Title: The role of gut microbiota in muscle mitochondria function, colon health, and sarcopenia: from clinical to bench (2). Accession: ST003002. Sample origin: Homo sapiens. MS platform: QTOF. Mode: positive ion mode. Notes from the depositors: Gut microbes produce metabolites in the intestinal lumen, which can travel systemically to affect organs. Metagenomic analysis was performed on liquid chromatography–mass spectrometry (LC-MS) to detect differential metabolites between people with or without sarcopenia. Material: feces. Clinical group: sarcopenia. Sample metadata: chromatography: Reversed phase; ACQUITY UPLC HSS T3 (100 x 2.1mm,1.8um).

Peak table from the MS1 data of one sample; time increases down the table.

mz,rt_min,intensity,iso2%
281.150,2.30,3.6e2,-
217.104,2.30,4.5e2,-
229.133,2.30,3.2e2,-
274.212,2.30,3.0e2,-
192.067,2.31,6.9e2,-
428.250,2.31,5.8e2,-
295.079,2.31,5.1e2,-
301.142,2.31,4.3e2,-
239.140,2.31,3.5e2,-
295.035,2.32,8.1e2,-
336.155,2.32,7.2e2,-
303.155,2.32,6.2e2,-
309.999,2.32,6.0e2,-
310.184,2.32,5.9e2,-
332.180,2.32,5.7e2,-
138.525,2.32,4.6e2,-
459.255,2.32,4.3e2,-
305.151,2.32,3.6e2,-
224.128,2.32,3.5e2,-
311.161,2.32,3.5e2,-
223.094,2.32,2.9e2,-
338.171,2.32,2.7e2,-
87.044,2.32,2.6e2,-
459.145,2.33,1.1e3,-
311.073,2.33,6.6e2,-
225.075,2.33,6.0e2,-
233.128,2.33,5.3e2,-
327.047,2.33,4.1e2,-
214.051,2.33,3.9e2,-
412.243,2.33,3.6e2,-
86.061,2.33,3.0e2,-
203.139,2.34,4.6e2,-
239.090,2.34,4.1e2,-
455.212,2.34,3.8e2,-
314.093,2.34,3.1e2,-
224.092,2.34,2.6e2,-
295.166,2.35,1.0e3,-
218.139,2.35,7.2e2,-
238.157,2.35,5.3e2,-
174.059,2.35,4.4e2,-
198.123,2.35,4.1e2,-
617.167,2.35,3.7e2,-
139.075,2.35,3.3e2,-
324.154,2.35,3.2e2,-
150.085,2.35,6.2e2,-
303.135,2.35,5.2e2,-
302.139,2.35,4.4e2,-
181.086,2.35,2.8e2,-
354.164,2.35,2.6e2,-
295.129,2.36,8.5e2,-
287.196,2.36,4.7e2,-
390.187,2.36,4.6e2,-
251.176,2.36,3.3e2,-
255.085,2.36,3.2e2,-
245.151,2.37,1.2e3,-
267.133,2.37,1.0e3,-
159.092,2.37,8.7e2,-
144.081,2.37,6.9e2,-
223.143,2.37,4.4e2,-
227.138,2.37,3.5e2,-
309.144,2.37,3.4e2,-
146.060,2.38,1.4e3,-
267.132,2.38,9.1e2,-
277.155,2.38,7.9e2,-
89.059,2.38,7.0e2,-
132.081,2.38,6.8e2,-
118.066,2.38,6.7e2,-
130.065,2.38,5.4e2,-
227.080,2.38,4.2e2,-
252.123,2.38,3.6e2,-
133.086,2.39,6.6e2,-
323.121,2.40,7.9e2,-
253.153,2.40,6.7e2,-
234.115,2.40,6.1e2,-
425.192,2.40,6.0e2,-
301.139,2.40,5.8e2,-
56.966,2.40,3.5e2,-
306.170,2.40,3.0e2,-
143.019,2.40,2.7e2,-
455.114,2.40,6.2e2,-
146.117,2.40,5.9e2,-
259.997,2.40,4.5e2,-
225.121,2.40,4.1e2,-
101.060,2.40,2.9e2,-
322.212,2.41,1.2e3,-
258.112,2.41,3.5e2,-
155.070,2.41,3.0e2,-
183.102,2.41,3.0e2,-
119.073,2.42,6.8e2,-
420.252,2.42,6.1e2,-
319.164,2.42,4.8e2,-
325.184,2.42,4.3e2,-
152.071,2.42,3.8e2,-
114.092,2.42,3.2e2,-
272.936,2.42,2.9e2,-
98.962,2.43,4.0e2,-
309.182,2.43,4.0e2,-
194.118,2.43,3.6e2,-
100.944,2.43,2.4e2,-
209.164,2.44,5.5e2,-
